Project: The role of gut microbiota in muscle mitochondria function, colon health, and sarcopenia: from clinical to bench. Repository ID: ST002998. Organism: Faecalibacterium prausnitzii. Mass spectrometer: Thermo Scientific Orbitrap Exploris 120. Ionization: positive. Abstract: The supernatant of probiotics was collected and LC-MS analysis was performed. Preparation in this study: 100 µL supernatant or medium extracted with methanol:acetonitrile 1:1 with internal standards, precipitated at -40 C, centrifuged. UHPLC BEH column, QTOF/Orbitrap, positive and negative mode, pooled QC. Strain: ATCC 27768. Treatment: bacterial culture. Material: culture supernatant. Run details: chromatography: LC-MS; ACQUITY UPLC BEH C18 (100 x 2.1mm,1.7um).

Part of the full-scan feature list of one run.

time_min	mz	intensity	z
1.88	268.1	5.9e6	-
1.89	251.1	1.6e7	1
1.89	504.3	1.1e7	1
1.89	390.2	1.0e7	1
1.89	336.1	7.2e6	1
1.91	281.1	4.7e6	1
1.92	314.2	1.9e7	1
1.92	200.1	6.2e6	-
1.94	329.1	2.7e7	1
1.94	84.1	5.9e6	-
1.95	231.2	4.5e7	-
1.95	88.1	4.7e6	-
1.96	356.2	1.3e7	1
1.96	671.4	6.2e6	1
1.96	316.2	5.8e6	1
1.97	209.1	2.1e8	1
1.97	376.2	1.6e7	1
1.98	231.2	4.2e8	1
1.99	86.1	5.0e6	-
2.00	89.0	6.7e6	-
2.01	106.1	3.7e6	-
2.02	304.2	2.5e7	1
2.02	657.4	3.9e6	1
2.04	308.2	9.6e6	1
2.04	336.2	8.2e6	1
2.05	249.1	6.2e7	1
2.05	427.3	1.0e7	1
2.05	540.4	4.9e6	1
2.05	449.2	3.9e6	1
2.07	356.2	1.3e7	1
2.07	213.1	4.3e6	-
2.09	328.2	2.8e7	1
2.09	475.3	4.1e6	1
2.10	631.1	7.5e6	1
2.10	366.2	4.5e6	1
2.11	374.2	4.4e6	1
2.12	129.1	3.2e7	1
2.13	295.2	3.4e7	1
2.13	302.2	1.5e7	1
2.13	239.1	5.7e6	-
2.15	308.2	2.5e7	1
2.15	419.2	1.8e7	1
2.15	237.1	9.1e6	1
2.15	346.2	8.2e6	1
2.16	636.3	2.0e7	1
2.16	658.3	3.9e6	1
2.18	217.2	5.3e7	1
2.18	505.3	1.3e7	1
2.18	427.3	1.3e7	1
2.19	558.3	5.9e7	1
2.19	267.1	1.9e7	1
2.19	580.3	5.8e6	1
2.20	138.1	3.8e7	1
2.20	277.1	6.1e6	-
2.21	342.2	2.8e7	1
2.21	479.3	1.0e7	1
2.21	320.2	7.1e6	1
2.22	121.1	8.0e7	1
2.22	195.1	6.9e6	1
2.23	411.3	5.2e7	1
2.23	548.3	2.8e7	1
2.23	409.2	1.4e7	-
2.23	124.0	7.8e6	1
2.23	564.3	5.4e6	1
2.25	239.1	7.3e6	1
2.25	404.1	4.1e6	-
2.25	213.1	3.9e6	1
2.27	215.1	1.8e7	1
2.27	491.3	1.7e7	1
2.28	332.2	2.6e7	1
2.28	473.3	2.1e7	1
2.28	288.2	1.7e7	1
2.29	152.1	3.6e7	1
2.29	552.4	1.9e7	1
2.29	281.1	1.8e7	1
2.29	243.1	1.6e7	1
2.29	485.3	1.0e7	1
2.29	308.2	8.8e6	1
2.29	627.2	4.5e6	1
2.29	498.3	4.2e6	1
2.30	747.4	7.4e6	1
2.31	267.1	1.3e7	1
2.31	316.1	1.2e7	1
2.32	123.1	3.7e6	-
2.34	433.2	8.6e6	1
2.36	203.1	8.7e7	1
2.36	889.5	5.8e7	1
2.36	911.5	2.0e7	1
2.37	237.1	2.6e7	1
2.37	530.3	9.5e6	1
2.37	318.2	8.6e6	1
2.37	86.1	7.8e6	-
2.37	360.2	7.6e6	1
2.37	560.3	7.5e6	1
2.38	233.1	7.9e7	1
2.38	223.1	2.4e7	1
2.38	636.3	1.9e7	1
2.38	261.1	8.1e6	1
2.38	215.1	4.0e6	-
2.39	314.2	6.3e6	1
2.40	253.1	6.5e6	1
2.41	263.1	6.5e7	1
2.41	288.2	2.5e7	1
2.43	399.3	6.9e6	1
2.43	393.2	6.1e6	1
2.44	602.3	5.4e6	1
2.44	221.1	3.8e6	1
2.47	212.1	3.8e7	1
2.47	457.2	8.7e6	1
2.48	293.2	2.4e7	1
2.48	461.2	1.3e7	1
2.48	314.2	4.8e6	1
2.49	229.2	3.6e7	1
2.49	216.1	6.8e6	-
2.49	199.1	5.2e6	1
2.50	328.2	5.4e7	1
2.50	655.4	5.2e6	1
2.50	359.2	5.2e6	-
2.50	717.4	4.1e6	1
2.51	276.1	6.2e6	1
2.51	747.4	4.9e6	1
2.52	385.2	1.6e8	1
2.52	769.5	3.8e7	1
2.52	225.1	3.6e7	1
2.52	712.5	1.8e7	1
2.52	407.2	1.3e7	1
2.52	253.1	1.0e7	1
2.52	791.5	7.7e6	1
2.52	613.4	6.4e6	1
2.52	649.3	5.1e6	1
2.52	511.3	4.7e6	1
2.52	423.2	4.1e6	1
2.52	802.5	3.7e6	1
2.54	233.1	3.7e7	1
2.54	302.1	6.8e6	-
2.54	127.1	6.8e6	-
2.54	99.1	4.7e6	-
2.55	443.2	5.5e6	1
2.57	627.3	4.3e7	1
2.58	288.2	4.3e6	1
2.59	166.1	3.6e7	-
2.61	251.1	1.9e7	1
2.61	268.1	1.8e7	-
2.61	253.1	1.3e7	1
2.61	382.2	5.3e6	1
2.61	290.2	5.2e6	-
2.61	742.4	4.0e6	1
2.61	643.4	3.9e6	1
2.61	338.2	3.9e6	1
2.62	166.1	8.8e8	1
2.62	120.1	2.0e8	1
2.62	149.1	1.0e7	-
2.62	131.1	4.8e6	-
2.62	509.3	4.6e6	1
2.63	439.3	1.5e7	-
2.63	74.1	1.1e7	-
2.63	292.1	8.1e6	1
2.63	602.3	3.8e6	1
2.64	203.1	6.4e7	1
2.67	188.1	3.7e8	-
2.67	205.1	2.4e8	1
2.67	189.1	1.1e8	1
2.67	496.3	8.1e7	1
2.67	700.4	4.5e7	1
2.67	130.1	3.3e7	-
2.67	518.3	2.0e7	1
2.67	684.4	1.5e7	1
2.67	283.1	1.4e7	1
2.67	625.4	1.4e7	1
2.67	534.2	7.8e6	1
2.67	146.1	7.3e6	-
2.67	112.1	6.9e6	-
2.67	70.1	6.7e6	-
2.67	345.2	5.6e6	-
2.67	159.1	5.1e6	-
2.67	429.3	5.0e6	1
2.67	504.2	4.7e6	-
2.67	409.2	4.6e6	-
2.67	710.4	4.3e6	1
2.67	232.2	4.1e6	-
2.67	360.2	4.1e6	-
2.67	297.2	3.7e6	-
2.68	132.1	7.0e8	1
2.68	86.1	2.7e8	1
2.68	219.1	8.7e7	1
2.68	215.1	2.4e7	-
2.68	714.4	9.7e6	1
2.68	243.1	6.1e6	-
2.69	223.1	1.9e7	-
2.69	294.1	1.8e7	1
2.69	359.2	7.0e6	-
2.70	562.3	4.1e7	1
2.70	765.5	9.2e6	1
2.70	334.2	8.1e6	1
2.70	584.3	6.8e6	1
2.70	260.2	3.7e6	-
2.71	104.1	1.4e8	1
2.71	229.2	8.5e7	1
2.71	689.4	4.0e7	1
2.71	252.1	9.5e6	-
